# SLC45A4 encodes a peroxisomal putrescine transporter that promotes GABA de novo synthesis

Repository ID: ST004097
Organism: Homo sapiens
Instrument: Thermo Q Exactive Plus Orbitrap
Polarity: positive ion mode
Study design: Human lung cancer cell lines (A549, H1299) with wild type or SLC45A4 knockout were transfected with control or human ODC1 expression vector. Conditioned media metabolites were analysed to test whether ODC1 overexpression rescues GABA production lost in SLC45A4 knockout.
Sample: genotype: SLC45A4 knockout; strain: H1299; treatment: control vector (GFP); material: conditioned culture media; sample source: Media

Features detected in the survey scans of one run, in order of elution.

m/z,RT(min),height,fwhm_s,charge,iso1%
213.153,5.44,4.4e4,25,-,-
207.124,5.44,4.1e4,2,-,-
166.052,5.44,1.2e5,48,-,-
159.113,5.44,4.5e4,14,-,-
115.123,5.45,1.0e5,35,-,-
98.976,5.45,4.8e4,26,-,-
186.996,5.45,4.3e4,18,-,-
214.988,5.46,2.1e5,48,-,-
141.984,5.46,1.8e5,50,-,-
159.970,5.46,1.4e5,53,-,-
206.078,5.46,1.4e5,48,-,-
597.913,5.46,1.4e5,37,-,-
280.954,5.46,1.3e5,24,-,-
127.123,5.46,6.9e4,51,-,-
218.034,5.46,6.8e4,47,-,-
256.024,5.46,5.2e4,24,-,-
557.917,5.46,5.1e4,9,-,-
186.062,5.46,1.7e5,67,-,-
204.994,5.46,1.5e5,52,-,-
184.046,5.46,1.1e5,47,-,-
185.021,5.46,9.6e4,49,-,-
309.217,5.46,7.3e4,25,-,-
187.058,5.46,6.7e4,8,-,-
595.935,5.46,4.6e4,6,-,-
318.264,5.47,5.7e4,30,-,-
199.999,5.47,8.6e4,50,-,-
216.028,5.48,1.3e5,49,-,-
241.973,5.48,8.2e4,26,-,-
576.911,5.48,5.4e4,10,-,-
319.137,5.48,5.0e4,27,-,-
72.082,5.48,2.2e5,10,-,-
203.934,5.48,8.9e4,27,-,-
183.010,5.48,6.9e4,34,-,-
183.161,5.49,4.8e4,24,-,-
154.005,5.49,4.6e4,34,-,-
178.123,5.51,1.8e5,187,-,-
372.223,5.51,1.1e5,38,-,-
250.995,5.51,5.3e4,9,-,-
133.983,5.51,1.7e5,9,-,-
201.073,5.51,7.7e4,68,-,-
210.019,5.51,6.7e4,8,-,-
160.097,5.51,5.5e4,19,-,-
120.091,5.52,4.1e4,7,-,-
227.992,5.53,1.7e5,9,-,-
229.987,5.53,6.3e4,11,-,-
610.932,5.53,1.2e5,2,-,-
232.047,5.53,7.4e4,58,-,-
250.058,5.53,4.8e4,65,-,-
126.022,5.54,1.6e5,9,-,-
446.260,5.54,5.1e4,21,-,-
275.110,5.55,1.0e5,30,-,-
204.123,5.57,9.3e4,8,-,-
245.100,5.57,8.8e4,52,-,-
218.007,5.57,5.4e4,27,-,-
284.186,5.57,4.5e4,14,-,-
550.912,5.58,1.2e5,6,-,-
242.053,5.58,7.7e4,47,-,-
158.013,5.58,7.6e4,48,-,-
574.912,5.58,1.7e5,2,-,-
610.932,5.58,1.4e5,2,-,-
567.940,5.58,7.2e4,3,-,-
312.165,5.58,4.7e4,86,-,-
89.054,5.59,4.3e4,15,-,-
202.144,5.61,4.1e4,62,-,-
181.015,5.63,1.8e5,52,-,-
176.005,5.63,5.6e4,46,-,-
574.912,5.64,1.4e5,4,1,30
610.932,5.64,1.3e5,2,-,-
533.884,5.64,7.7e4,2,-,-
612.941,5.64,4.3e4,18,-,-
342.239,5.64,4.2e4,23,-,-
162.907,5.64,2.3e5,29,-,-
197.122,5.64,4.4e4,27,-,-
163.109,5.65,6.5e4,6,-,-
90.056,5.66,5.5e4,30,-,-
233.100,5.66,5.0e4,6,-,-
222.149,5.66,4.9e4,37,-,-
460.276,5.66,4.9e4,26,-,-
184.133,5.66,4.5e4,4,-,-
406.280,5.66,4.3e4,13,-,-
269.045,5.66,7.9e4,5,-,-
298.186,5.66,7.5e4,23,-,-
178.994,5.66,6.1e4,48,-,-
253.128,5.66,5.5e4,31,-,-
121.040,5.66,4.8e4,25,-,-
225.072,5.67,1.5e5,48,-,-
174.014,5.67,7.2e4,5,-,-
146.081,5.68,8.4e4,10,-,-
201.026,5.68,5.7e4,46,-,-
557.917,5.68,4.3e4,9,-,-
235.118,5.68,4.3e4,14,-,-
93.022,5.68,4.9e4,40,-,-
269.979,5.69,4.3e4,1,-,-
177.112,5.69,4.1e4,18,-,-
198.952,5.70,7.2e4,6,-,-
178.881,5.70,1.7e5,6,-,-
197.968,5.70,1.2e5,5,-,-
121.088,5.70,6.4e4,10,-,-
121.102,5.70,4.9e4,10,-,-
203.092,5.70,4.2e4,8,-,-
169.170,5.70,4.1e4,10,-,-
335.106,5.71,2.0e5,8,-,-
189.988,5.71,6.6e4,5,-,-
96.056,5.71,5.4e4,37,-,-
266.109,5.71,5.3e4,7,-,-
144.048,5.72,1.8e5,7,-,-
227.944,5.72,4.3e4,3,-,-
615.941,5.73,4.7e4,13,-,-
278.955,5.73,7.1e4,4,-,-
144.928,5.74,1.2e5,11,-,-
224.908,5.74,5.6e4,10,-,-
319.116,5.74,5.5e4,11,-,-
243.918,5.74,5.1e4,3,-,-
176.009,5.74,5.8e4,6,-,-
160.097,5.74,4.1e4,2,-,-
205.962,5.75,1.3e5,5,-,-
202.969,5.75,8.5e4,9,-,-
78.956,5.76,2.3e5,10,-,-
278.108,5.76,5.9e4,9,-,-
207.237,5.76,5.1e4,10,-,-
208.255,5.76,4.8e4,11,-,-
312.902,5.77,2.0e5,7,-,-
614.939,5.77,1.9e5,41,-,-
261.074,5.77,1.6e5,10,-,-
593.846,5.77,9.0e4,10,-,-
234.082,5.77,8.8e4,9,-,-
302.101,5.77,6.9e4,17,-,-
349.126,5.77,6.1e4,9,-,-
298.924,5.77,4.9e4,9,-,-
158.040,5.77,4.5e4,6,-,-
96.928,5.77,2.3e5,7,-,-
635.856,5.77,2.0e5,9,-,-
353.079,5.77,1.8e5,11,1,21
365.157,5.77,1.6e5,11,-,-
112.896,5.77,1.4e5,8,-,-
289.141,5.77,1.3e5,8,-,-
249.073,5.77,1.2e5,21,-,-
191.983,5.77,1.1e5,5,-,-
236.916,5.77,1.1e5,5,-,-
277.084,5.77,1.1e5,7,-,-
235.077,5.77,7.2e4,8,-,-
81.989,5.77,6.2e4,10,-,-
258.074,5.77,6.1e4,10,-,-
453.210,5.77,6.0e4,9,-,-
347.183,5.77,5.2e4,7,-,-
278.838,5.77,4.4e4,4,-,-
196.953,5.78,2.0e5,9,-,-
209.261,5.78,2.0e5,17,-,-
315.084,5.78,1.8e5,10,-,-
122.925,5.78,1.7e5,5,-,-
232.811,5.78,1.4e5,7,-,-
296.928,5.78,1.3e5,9,-,-
240.882,5.78,1.2e5,7,-,-
138.920,5.78,1.0e5,6,-,-
305.100,5.78,1.0e5,9,-,-
409.184,5.78,9.8e4,10,-,-
401.175,5.78,9.6e4,10,-,-
220.942,5.78,7.7e4,5,-,-
278.955,5.78,7.5e4,3,-,-
122.965,5.78,6.6e4,9,-,-
279.103,5.78,5.8e4,10,-,-
285.953,5.78,4.9e4,8,-,-
167.929,5.78,4.4e4,5,-,-
294.930,5.78,2.3e5,7,-,-
213.942,5.78,1.8e5,10,-,-
255.063,5.78,9.4e4,10,-,-
162.900,5.78,9.2e4,7,-,-
301.116,5.78,6.4e4,10,-,-
379.137,5.78,5.8e4,9,-,-
203.886,5.78,5.7e4,5,-,-
139.915,5.79,1.3e5,9,-,-
293.100,5.79,6.8e4,9,-,-
216.868,5.79,5.5e4,6,-,-
191.051,5.79,5.1e4,7,-,-
300.964,5.79,4.7e4,7,-,-
232.842,5.79,4.2e4,3,-,-
214.926,5.79,1.2e5,10,-,-
257.090,5.79,9.4e4,10,-,-
217.047,5.80,1.4e5,10,-,-
202.926,5.80,1.2e5,8,-,-
314.898,5.80,9.4e4,6,-,-
216.837,5.80,8.2e4,9,-,-
255.952,5.80,7.4e4,10,-,-
409.272,5.80,5.9e4,9,-,-
533.884,5.80,5.4e4,3,-,-
205.047,5.80,5.0e4,7,-,-
192.028,5.80,4.6e4,6,-,-
636.859,5.80,4.2e4,5,-,-
291.084,5.81,1.5e5,10,-,-
152.203,5.81,9.4e4,20,-,-
149.957,5.81,8.6e4,12,-,-
196.853,5.81,7.3e4,9,-,-
278.956,5.81,6.1e4,5,-,-
393.152,5.81,5.0e4,8,-,-
195.855,5.81,4.7e4,7,-,-
114.893,5.81,4.2e4,5,-,-
177.135,5.82,2.2e5,10,-,-
244.035,5.82,6.5e4,8,-,-
159.113,5.82,4.7e4,3,-,-
129.139,5.82,1.1e5,19,-,-
263.146,5.82,4.7e4,5,-,-
193.013,5.83,1.1e5,12,-,-
316.995,5.83,7.1e4,7,-,-
219.027,5.84,2.2e5,7,-,-
221.007,5.84,8.8e4,12,-,-
143.118,5.84,7.1e4,66,-,-
213.064,5.84,4.4e4,8,-,-
198.018,5.85,5.3e4,10,-,-
247.058,5.85,1.6e5,13,-,-
129.077,5.86,1.6e5,31,-,-
100.087,5.86,1.2e5,30,-,-
242.029,5.86,6.8e4,5,-,-
193.996,5.86,6.8e4,8,-,-
219.039,5.86,5.1e4,4,-,-
245.100,5.86,4.3e4,4,-,-
470.910,5.86,4.2e4,2,-,-
269.018,5.86,9.8e4,15,-,-
203.032,5.86,9.5e4,6,-,-
126.991,5.86,8.5e4,5,-,-
118.066,5.86,5.0e4,5,-,-
206.129,5.86,4.9e4,3,-,-
178.108,5.86,4.8e4,8,-,-
236.018,5.86,4.7e4,8,-,-
282.191,5.86,4.5e4,2,-,-
273.074,5.87,2.3e5,7,-,-
221.140,5.87,1.8e5,17,-,-
196.023,5.87,1.3e5,6,-,-
113.108,5.87,1.3e5,55,-,-
252.171,5.87,1.2e5,17,-,-
375.030,5.87,6.1e4,4,-,-
454.936,5.87,4.8e4,3,-,-
553.117,5.87,1.1e5,4,-,-
591.073,5.87,7.0e4,3,-,-
332.982,5.87,6.9e4,8,-,-
227.139,5.87,5.0e4,5,-,-
575.099,5.88,1.0e5,4,-,-
348.157,5.88,8.2e4,9,-,-
576.911,5.88,7.1e4,32,-,-
557.916,5.88,6.1e4,16,-,-
141.066,5.88,4.8e4,4,-,-
129.102,5.89,2.0e5,20,-,-
359.056,5.89,5.1e4,9,-,-
174.113,5.89,5.0e4,4,-,-
615.939,5.89,4.4e4,2,-,-
438.379,5.89,4.1e4,3,-,-
152.071,5.89,6.3e4,53,-,-
312.165,5.89,5.4e4,18,-,-
107.071,5.89,4.9e4,12,-,-
595.933,5.90,1.1e5,10,-,-
559.124,5.90,7.1e4,5,-,-
376.988,5.90,7.0e4,8,-,-
117.067,5.90,6.2e4,14,-,-
140.046,5.90,4.7e4,2,-,-
75.101,5.90,4.1e4,18,-,-
392.171,5.91,1.3e5,7,-,-
237.091,5.91,1.0e5,8,-,-
335.182,5.91,9.7e4,15,-,-
134.118,5.91,5.8e4,53,-,-
154.005,5.91,4.5e4,3,-,-
462.117,5.91,1.9e5,6,-,-
537.144,5.91,1.9e5,6,-,-
715.304,5.91,1.1e5,4,-,-
490.270,5.91,1.0e5,6,-,-
112.113,5.91,8.9e4,25,-,-
175.097,5.91,8.5e4,17,-,-
301.041,5.91,8.5e4,8,-,-
579.908,5.91,8.1e4,28,-,-
606.370,5.91,6.1e4,12,-,-
256.133,5.91,6.1e4,5,-,-
342.239,5.91,5.0e4,9,-,-
588.959,5.92,2.0e5,21,-,-
737.286,5.92,1.8e5,4,1,37
753.255,5.92,1.7e5,4,1,31
284.164,5.92,1.4e5,6,-,-
573.911,5.92,8.2e4,15,-,-
775.239,5.92,6.6e4,4,-,-
562.344,5.92,5.9e4,16,-,-
584.357,5.92,5.2e4,12,-,-
99.091,5.92,5.0e4,3,-,-
230.248,5.92,4.8e4,5,-,-
323.197,5.92,4.5e4,3,-,-
281.056,5.92,2.0e5,5,-,-
573.936,5.92,1.5e5,29,-,-
570.940,5.92,1.1e5,21,-,-
534.128,5.92,9.3e4,5,-,-
350.149,5.92,7.7e4,5,-,-
313.154,5.92,7.6e4,6,-,-
351.213,5.92,7.0e4,15,-,-
294.206,5.92,7.0e4,11,-,-
223.059,5.92,5.9e4,10,-,-
457.304,5.92,5.1e4,4,-,-
226.165,5.92,5.0e4,5,-,-
275.047,5.93,1.2e5,6,-,-
338.048,5.93,9.6e4,8,-,-
325.197,5.93,5.8e4,18,-,-
169.127,5.93,5.8e4,70,-,-
121.040,5.93,5.2e4,13,-,-
185.081,5.93,4.4e4,4,-,-
535.120,5.93,2.1e5,5,1,24
336.052,5.93,1.8e5,10,-,-
479.199,5.93,1.5e5,5,-,-
224.128,5.93,1.4e5,44,-,-
521.170,5.93,1.2e5,6,-,-
201.997,5.93,1.0e5,49,-,-
396.166,5.93,9.3e4,4,-,-
353.185,5.93,6.5e4,6,-,-
337.074,5.93,6.0e4,7,-,-
416.286,5.93,5.6e4,15,-,-
538.119,5.94,5.9e4,2,-,-
117.091,5.94,4.4e4,4,-,-
269.090,5.94,4.3e4,4,-,-
446.143,5.94,2.2e5,6,-,-
382.139,5.94,1.8e5,5,-,-
401.207,5.94,1.5e5,19,1,34
263.061,5.94,1.4e5,14,-,-
145.097,5.94,5.9e4,21,-,-
146.118,5.94,5.6e4,52,-,-
193.108,5.94,5.5e4,231,-,-
592.390,5.94,5.5e4,15,-,-
174.113,5.94,5.1e4,9,-,-
157.050,5.94,4.7e4,13,-,-
555.107,5.94,4.7e4,3,-,-
228.196,5.94,4.5e4,3,-,-
167.118,5.94,4.5e4,3,-,-
295.026,5.95,1.8e5,9,-,-
320.065,5.95,1.6e5,12,-,-
258.065,5.95,1.2e5,6,-,-
297.021,5.95,9.3e4,8,-,-
238.991,5.95,8.8e4,6,-,-
277.211,5.95,8.6e4,6,-,-
348.111,5.95,7.4e4,4,-,-
327.133,5.95,7.3e4,4,-,-
113.071,5.95,6.9e4,246,-,-
170.137,5.95,5.5e4,18,-,-
310.222,5.95,5.4e4,14,-,-
342.239,5.95,4.9e4,10,-,-
185.129,5.95,4.1e4,6,-,-
556.909,5.95,1.2e5,19,-,-
177.143,5.95,1.1e5,26,-,-
313.257,5.95,8.2e4,50,-,-
340.165,5.95,5.9e4,5,-,-
161.165,5.95,5.5e4,48,-,-
459.102,5.96,7.7e4,7,-,-
257.179,5.96,7.2e4,17,-,-
361.014,5.96,5.8e4,7,-,-
227.089,5.96,5.7e4,9,-,-
143.118,5.96,5.5e4,9,-,-
272.171,5.96,5.4e4,12,-,-
74.061,5.96,5.3e4,41,-,-
222.113,5.96,5.2e4,12,-,-
636.417,5.96,4.8e4,5,-,-
252.189,5.96,4.8e4,12,-,-
140.046,5.96,4.6e4,7,-,-
226.165,5.96,4.4e4,8,-,-
139.087,5.96,4.3e4,8,-,-
535.883,5.96,1.3e5,19,-,-
116.107,5.96,7.4e4,21,-,-
127.087,5.96,7.3e4,150,-,-
592.940,5.96,5.9e4,5,-,-
407.076,5.96,5.6e4,5,-,-
180.102,5.96,5.3e4,12,-,-
284.186,5.96,4.6e4,3,-,-
207.159,5.96,4.5e4,9,-,-
263.092,5.97,1.3e5,7,-,-
610.932,5.97,1.2e5,9,-,-
259.073,5.97,6.5e4,4,-,-
143.056,5.97,6.3e4,17,-,-
163.112,5.97,5.5e4,11,-,-
250.058,5.97,4.9e4,5,-,-
166.055,5.97,4.9e4,3,-,-
73.029,5.97,4.2e4,11,-,-
230.079,5.97,2.3e5,16,-,-
270.155,5.97,1.5e5,15,-,-
223.154,5.97,5.5e4,19,-,-
235.118,5.97,4.9e4,10,-,-
241.148,5.97,4.7e4,8,-,-
289.293,5.97,4.3e4,2,-,-
182.102,5.97,4.3e4,9,-,-
252.144,5.98,1.4e5,14,-,-
339.060,5.98,9.4e4,13,-,-
198.098,5.98,8.2e4,15,-,-
260.044,5.98,7.0e4,43,-,-
345.231,5.98,6.5e4,18,-,-
160.097,5.98,5.2e4,14,-,-
93.022,5.98,4.6e4,8,-,-
162.113,5.99,7.8e4,8,-,-
238.165,5.99,4.6e4,7,-,-
317.008,5.99,6.9e4,9,-,-
227.139,5.99,4.4e4,8,-,-
111.067,6.00,8.0e4,23,-,-
158.067,6.00,5.5e4,10,-,-
140.057,6.00,4.6e4,5,-,-
178.108,6.00,4.3e4,7,-,-
226.144,6.00,4.3e4,5,-,-
141.041,6.00,1.3e5,12,-,-
538.881,6.00,1.2e5,21,-,-
111.017,6.00,8.5e4,8,-,-
155.076,6.00,5.8e4,15,-,-
96.056,6.00,5.0e4,9,-,-
119.085,6.00,4.5e4,6,-,-
